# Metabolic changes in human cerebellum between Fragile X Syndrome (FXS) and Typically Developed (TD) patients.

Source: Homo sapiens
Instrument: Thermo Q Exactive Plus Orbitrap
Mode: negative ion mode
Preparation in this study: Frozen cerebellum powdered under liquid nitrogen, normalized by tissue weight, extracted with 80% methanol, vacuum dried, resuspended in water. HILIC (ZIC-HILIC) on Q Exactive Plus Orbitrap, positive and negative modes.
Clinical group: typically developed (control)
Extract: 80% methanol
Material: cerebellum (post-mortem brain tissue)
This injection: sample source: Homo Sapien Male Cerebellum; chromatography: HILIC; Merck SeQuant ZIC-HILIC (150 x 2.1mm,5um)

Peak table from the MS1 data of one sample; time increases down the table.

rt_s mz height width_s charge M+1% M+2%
783 173.046 3.9e4 12 - - -
783 116.024 3.6e4 6 - - -
783 190.073 3.3e4 12 - - -
783 191.057 2.9e4 13 - - -
783 225.089 2.9e4 4 - - -
783 140.046 2.8e4 13 - - -
783 230.104 2.4e4 3 - - -
784 110.999 2.5e4 15 - - -
784 74.989 2.2e4 13 - - -
786 120.065 1.2e5 52 - - -
786 200.173 2.4e4 25 - - -
786 196.894 2.1e4 15 - - -
788 92.928 1.8e5 10 - - -
788 151.039 2.4e4 20 - - -
788 83.012 2.2e4 13 - - -
790 157.086 1.6e5 84 - - -
791 87.044 1.3e5 26 - - -
793 125.060 2.4e4 19 - - -
794 131.035 5.7e4 4 - - -
796 97.028 3.1e4 7 - - -
797 131.035 2.2e5 4 - - -
797 134.035 2.1e5 6 - - -
797 91.029 1.9e5 6 - - -
797 175.062 1.8e5 6 - - -
797 92.024 1.8e5 6 - - -
797 98.023 1.7e5 90 - - -
797 159.067 1.7e5 7 - - -
797 157.051 1.6e5 6 - - -
797 171.067 1.5e5 6 - - -
797 130.040 1.5e5 6 - - -
797 120.056 1.5e5 12 - - -
797 121.051 1.4e5 6 - - -
797 150.066 1.4e5 6 - - -
797 133.051 1.4e5 6 - - -
797 108.019 1.3e5 6 - - -
797 107.024 1.3e5 6 - - -
797 187.062 1.2e5 6 - - -
797 162.066 1.2e5 6 - - -
797 189.077 1.2e5 6 - - -
797 105.045 1.2e5 6 - - -
797 147.067 1.2e5 6 - - -
797 186.078 1.2e5 6 - - -
797 118.040 1.1e5 7 - - -
797 124.050 1.1e5 6 - - -
797 95.024 1.0e5 12 - - -
797 202.073 9.9e4 6 - - -
797 125.035 9.1e4 6 - - -
797 137.035 8.4e4 6 - - -
797 198.078 7.9e4 6 - - -
797 116.930 7.8e4 6 - - -
797 172.062 7.6e4 6 - - -
797 164.046 7.5e4 6 - - -
797 110.035 7.4e4 6 - - -
797 214.073 7.3e4 4 - - -
797 201.078 6.4e4 6 - - -
797 111.055 5.9e4 6 - - -
797 210.078 5.6e4 6 - - -
797 166.061 5.5e4 6 - - -
797 139.050 5.3e4 9 - - -
797 151.050 4.9e4 6 - - -
797 174.066 4.5e4 6 - - -
797 225.089 4.3e4 4 - - -
797 228.089 4.3e4 4 - - -
797 212.094 3.7e4 6 - - -
797 241.084 3.7e4 4 - - -
797 110.043 3.6e4 6 - - -
797 232.084 3.3e4 4 - - -
797 230.104 3.2e4 4 - - -
797 162.077 3.0e4 6 - - -
797 226.073 2.8e4 4 - - -
797 243.100 2.7e4 6 - - -
797 127.050 2.6e4 6 - - -
797 229.084 2.6e4 6 - - -
797 237.089 2.5e4 4 - - -
797 126.030 2.5e4 22 - - -
797 112.050 2.5e4 28 - - -
797 240.089 2.5e4 4 - - -
797 255.100 2.3e4 9 - - -
797 269.116 2.2e4 4 - - -
799 134.894 1.9e5 17 - - -
799 100.003 3.4e4 28 - - -
799 99.044 2.3e4 58 - - -
800 172.142 3.6e4 46 - - -
800 192.854 2.2e4 39 - - -
802 94.992 1.5e5 102 - - -
802 138.019 2.2e4 41 - - -
803 116.923 3.1e4 7 - - -
803 196.903 2.5e4 12 - - -
803 141.055 2.5e4 19 - - -
804 140.965 2.4e4 54 - - -
804 118.008 2.2e4 29 - - -
806 92.928 1.8e5 36 - - -
806 100.984 1.8e5 77 - - -
806 101.060 1.6e5 61 - - -
806 214.898 2.7e4 19 - - -
806 200.173 2.4e4 13 - - -
807 134.894 1.7e5 9 - - -
807 182.864 2.5e4 32 - - -
807 201.113 2.1e4 25 - - -
809 115.920 2.3e4 26 - - -
